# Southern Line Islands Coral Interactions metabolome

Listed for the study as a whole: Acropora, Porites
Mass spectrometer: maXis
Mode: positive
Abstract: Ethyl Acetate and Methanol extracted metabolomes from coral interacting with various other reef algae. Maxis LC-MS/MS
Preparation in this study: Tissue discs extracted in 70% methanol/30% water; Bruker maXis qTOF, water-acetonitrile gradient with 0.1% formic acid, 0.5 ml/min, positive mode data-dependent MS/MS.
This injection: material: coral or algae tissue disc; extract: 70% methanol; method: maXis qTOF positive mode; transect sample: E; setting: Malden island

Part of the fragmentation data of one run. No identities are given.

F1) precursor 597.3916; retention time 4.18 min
597.3904 : 100.0
575.4717 : 24.4
543.7113 : 23.3
499.2097 : 21.0
483.0962 : 25.6
471.7885 : 21.0
418.8376 : 25.6
409.4162 : 29.0
401.1736 : 22.7
397.3793 : 31.8
374.1600 : 20.5
360.1937 : 25.0
353.3325 : 22.2
135.0136 : 23.9

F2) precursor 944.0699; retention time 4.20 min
840.4525 : 100.0
816.6476 : 27.9
813.7435 : 62.8
803.8657 : 67.5
758.2614 : 90.7
700.2221 : 95.3
700.0799 : 86.1
696.7712 : 58.1
595.8563 : 25.6
255.1371 : 81.4
209.1228 : 93.0
181.8149 : 11.6

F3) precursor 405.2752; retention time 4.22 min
405.2784 : 100.0
390.9578 : 25.0
341.2701 : 25.7
325.9294 : 32.4
320.9144 : 28.4
306.9008 : 25.0
305.1911 : 25.7
281.0621 : 25.0
272.9822 : 23.6
246.9222 : 29.1
245.1426 : 29.1
227.1479 : 27.0
206.0171 : 27.0
135.0968 : 35.8

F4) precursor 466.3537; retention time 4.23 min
412.3128 : 82.3
386.9890 : 44.2
339.2874 : 44.2
337.2762 : 100.0
335.3466 : 42.5
319.2659 : 83.2
301.8725 : 49.6
278.9239 : 43.4
274.1707 : 43.4
255.1180 : 60.2
225.1908 : 72.6
155.0953 : 74.3
136.0981 : 40.7
121.1032 : 46.0

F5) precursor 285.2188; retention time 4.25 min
285.2180 : 100.0
246.9597 : 25.2
240.1910 : 65.3
234.9724 : 25.2
228.1816 : 22.3
212.1618 : 71.8
210.1603 : 24.3
200.9886 : 24.3
200.1541 : 38.1
198.1402 : 82.2
185.1337 : 79.7
184.1246 : 66.4
168.1007 : 23.3
154.0856 : 21.8

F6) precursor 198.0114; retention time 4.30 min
176.9948 : 33.3
175.9794 : 28.0
174.9980 : 78.8
166.9800 : 28.8
158.9828 : 33.3
157.0031 : 33.3
156.9732 : 72.0
140.9704 : 83.3
138.9666 : 83.3
137.9972 : 37.1
136.9843 : 25.8
134.9904 : 26.5
122.9571 : 42.4
120.9607 : 100.0

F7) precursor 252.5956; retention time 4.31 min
234.9685 : 100.0
218.9649 : 58.3
217.9558 : 50.5
216.9584 : 55.3
195.1230 : 55.3
193.9182 : 58.3
168.9405 : 56.3
160.1152 : 56.3
151.0933 : 50.5
143.8998 : 50.5
134.9534 : 52.4
134.0970 : 52.4
129.9666 : 50.5
88.0086 : 53.4

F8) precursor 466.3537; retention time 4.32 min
414.3161 : 23.1
413.3074 : 33.8
412.3163 : 100.0
293.2512 : 21.3
290.2627 : 25.5
227.1725 : 24.5
223.0156 : 21.3
214.1815 : 24.1
185.1459 : 25.0
179.1649 : 22.2
147.1364 : 26.9
144.9451 : 21.3
135.0945 : 24.1
81.9058 : 23.6

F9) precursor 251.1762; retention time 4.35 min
234.9543 : 89.7
216.9514 : 51.6
209.0854 : 43.3
208.9386 : 66.0
203.9255 : 43.3
198.9419 : 100.0
192.9244 : 57.7
180.9624 : 46.4
167.9304 : 38.1
164.9824 : 47.4
137.0588 : 43.3
136.9540 : 57.7
131.0626 : 50.5
120.9647 : 42.3

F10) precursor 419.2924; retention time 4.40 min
417.2586 : 69.8
400.2055 : 58.7
398.8647 : 66.7
391.2255 : 68.3
380.9475 : 61.9
372.4487 : 69.8
348.8793 : 65.1
304.8852 : 100.0
288.1167 : 87.3
286.0461 : 68.3
283.9392 : 60.3
258.9185 : 81.0
228.9188 : 65.1
195.0925 : 77.8

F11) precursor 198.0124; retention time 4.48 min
194.1788 : 25.3
174.9837 : 57.1
161.1167 : 38.3
158.9820 : 45.5
157.9765 : 26.0
157.0947 : 30.5
156.9734 : 100.0
140.9668 : 40.3
138.9604 : 79.9
135.0876 : 27.3
134.0762 : 29.9
123.0406 : 26.0
116.9384 : 29.2
107.0043 : 35.7

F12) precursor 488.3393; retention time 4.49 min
488.3398 : 100.0
486.3144 : 47.7
470.3228 : 60.2
455.9531 : 35.9
428.8940 : 35.2
399.9706 : 35.2
381.8883 : 38.3
376.9527 : 35.9
345.1012 : 35.2
332.1466 : 48.4
287.0096 : 36.7
267.1956 : 34.4
242.1042 : 43.8
185.1906 : 39.1

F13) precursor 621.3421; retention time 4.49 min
621.3371 : 100.0
603.9148 : 73.9
603.3316 : 68.1
585.3138 : 62.3
500.3088 : 73.9
404.0772 : 62.3
381.1768 : 78.3
337.2921 : 66.7
303.1548 : 59.4
301.1740 : 91.3
299.1526 : 59.4
289.1447 : 66.7
245.1502 : 60.9
122.0755 : 73.9

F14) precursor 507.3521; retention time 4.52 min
507.3589 : 100.0
505.3663 : 57.4
486.2951 : 35.2
482.2697 : 34.3
419.4489 : 41.7
387.8392 : 38.9
369.9369 : 40.7
352.9061 : 39.8
349.3814 : 38.0
340.0981 : 34.3
293.9742 : 38.0
290.0898 : 40.7
201.1099 : 32.4
125.0869 : 38.9

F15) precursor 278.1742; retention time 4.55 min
276.1550 : 34.2
248.1325 : 54.7
246.1534 : 50.4
235.9742 : 41.0
234.9697 : 100.0
223.9082 : 40.2
219.9645 : 36.7
216.9578 : 67.5
198.9409 : 94.0
188.9611 : 38.5
153.0767 : 41.0
152.9585 : 45.3
135.0922 : 40.2
132.9217 : 44.4

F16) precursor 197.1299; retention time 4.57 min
174.9869 : 33.3
169.0906 : 17.5
156.9784 : 32.9
153.1456 : 18.7
140.9780 : 21.5
139.0749 : 21.5
138.9706 : 100.0
135.0043 : 19.5
134.9488 : 17.5
122.9567 : 22.8
120.9565 : 17.5
117.9890 : 24.0
105.0832 : 17.9
105.0057 : 16.7

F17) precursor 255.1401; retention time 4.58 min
236.9628 : 40.4
235.9589 : 42.1
234.9708 : 100.0
218.9443 : 45.6
216.9593 : 41.2
200.9406 : 40.4
198.9470 : 44.7
180.9330 : 46.5
177.9733 : 43.0
170.0055 : 40.4
159.1018 : 61.4
151.9582 : 45.6
146.9868 : 43.8
115.0968 : 42.1

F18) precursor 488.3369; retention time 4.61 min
488.3363 : 100.0
470.3247 : 16.4
443.3336 : 19.0
434.8751 : 15.9
428.8937 : 18.1
417.8362 : 22.6
389.8920 : 20.3
355.8813 : 15.9
332.8833 : 15.5
316.8837 : 20.8
304.1696 : 21.2
285.1277 : 16.4
244.1339 : 15.9
130.0573 : 18.6

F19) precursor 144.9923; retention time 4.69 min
134.9511 : 35.5
134.9280 : 33.9
133.9771 : 33.1
131.9825 : 32.2
129.0786 : 34.7
123.9719 : 28.1
117.0654 : 37.2
106.9708 : 34.7
105.9563 : 14.1
104.0168 : 100.0
88.9579 : 49.6

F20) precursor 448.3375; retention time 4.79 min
448.3347 : 100.0
440.7808 : 38.4
430.8829 : 42.0
413.1258 : 46.4
412.3224 : 44.6
382.8613 : 34.8
363.7305 : 37.5
337.2685 : 42.8
332.6656 : 34.8
274.2333 : 36.6
227.1544 : 38.4
226.1356 : 39.3
209.1458 : 34.8
200.9236 : 46.4

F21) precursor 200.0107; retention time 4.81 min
176.9903 : 49.3
174.9858 : 50.7
166.9671 : 41.8
158.9816 : 30.8
157.9715 : 30.1
156.9746 : 100.0
140.9728 : 72.6
138.9619 : 78.1
134.9534 : 29.4
125.0112 : 34.3
122.9728 : 32.9
120.9625 : 60.3
101.9605 : 30.1
84.0835 : 29.4

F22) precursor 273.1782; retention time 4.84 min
253.1222 : 47.8
216.9588 : 100.0
205.1296 : 44.3
188.1166 : 81.7
180.1173 : 42.6
176.9948 : 40.0
168.1033 : 48.7
163.1239 : 41.7
157.1121 : 43.5
140.0578 : 48.7
132.0077 : 39.1
125.0090 : 40.0
113.9986 : 42.6
92.0652 : 41.7

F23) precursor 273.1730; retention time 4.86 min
271.2748 : 49.6
254.9241 : 42.3
253.1620 : 100.0
232.1009 : 45.5
231.1649 : 53.7
228.0253 : 41.5
215.1497 : 52.1
202.1189 : 43.1
201.1325 : 42.3
191.1123 : 43.9
190.1038 : 43.9
181.0909 : 40.6
163.9358 : 52.1
123.1203 : 41.5

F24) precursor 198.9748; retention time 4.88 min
186.1073 : 35.4
176.9955 : 46.4
175.9820 : 32.7
174.9920 : 48.2
167.9640 : 32.7
158.9788 : 46.4
156.9717 : 36.4
140.9685 : 38.2
139.9557 : 37.3
138.9721 : 100.0
123.9519 : 34.5
120.9603 : 93.7
112.1203 : 41.8
99.0353 : 39.1

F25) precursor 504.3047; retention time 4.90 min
504.3005 : 100.0
501.2219 : 32.7
500.1085 : 32.1
474.2603 : 30.2
471.3303 : 30.2
400.2333 : 30.2
388.8629 : 28.9
319.0274 : 32.1
312.1148 : 28.9
299.0399 : 29.6
293.8889 : 36.5
270.2071 : 28.3
265.1530 : 28.9
142.0980 : 38.4

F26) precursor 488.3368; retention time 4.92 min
488.3358 : 100.0
486.7884 : 5.9
486.2907 : 4.4
471.3313 : 15.0
449.1444 : 4.8
413.2991 : 9.7
401.9075 : 4.7
391.8793 : 4.6
391.0444 : 4.5
385.9208 : 6.6
364.0039 : 4.7
306.2108 : 4.4
263.0537 : 5.4
204.1131 : 4.6

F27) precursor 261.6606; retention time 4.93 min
244.9588 : 78.2
237.1314 : 80.0
236.9628 : 94.5
205.9428 : 81.8
189.0596 : 100.0
172.9429 : 80.0
165.0028 : 90.9
159.9767 : 78.2
154.9479 : 78.2
153.0619 : 81.8
146.9699 : 98.2
138.9739 : 89.1
123.0229 : 76.4
115.9740 : 78.2

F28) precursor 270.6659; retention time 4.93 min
253.1507 : 43.5
247.0598 : 42.6
244.1464 : 71.3
235.1432 : 53.7
233.1088 : 50.9
226.1446 : 51.9
217.1250 : 42.6
188.9256 : 65.7
188.8571 : 44.4
186.1371 : 53.7
158.1292 : 43.5
119.0985 : 56.5
101.9605 : 100.0
97.1095 : 47.2

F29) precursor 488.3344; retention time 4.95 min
488.3367 : 100.0
470.3201 : 10.0
431.3320 : 5.6
429.3802 : 6.1
428.8875 : 9.1
423.9737 : 7.6
413.2962 : 18.9
393.8716 : 6.3
355.6785 : 5.7
338.9135 : 6.1
235.1188 : 5.6
195.0924 : 6.0
183.1323 : 5.8
173.1104 : 6.1

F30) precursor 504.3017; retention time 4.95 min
504.3009 : 100.0
502.3900 : 51.0
495.4057 : 46.9
484.3438 : 55.2
426.2678 : 51.0
422.8842 : 49.0
416.8399 : 42.7
375.0037 : 40.6
371.1016 : 45.8
352.8313 : 39.6
234.1188 : 43.8
233.1452 : 46.9
220.0560 : 44.8
133.0985 : 49.0
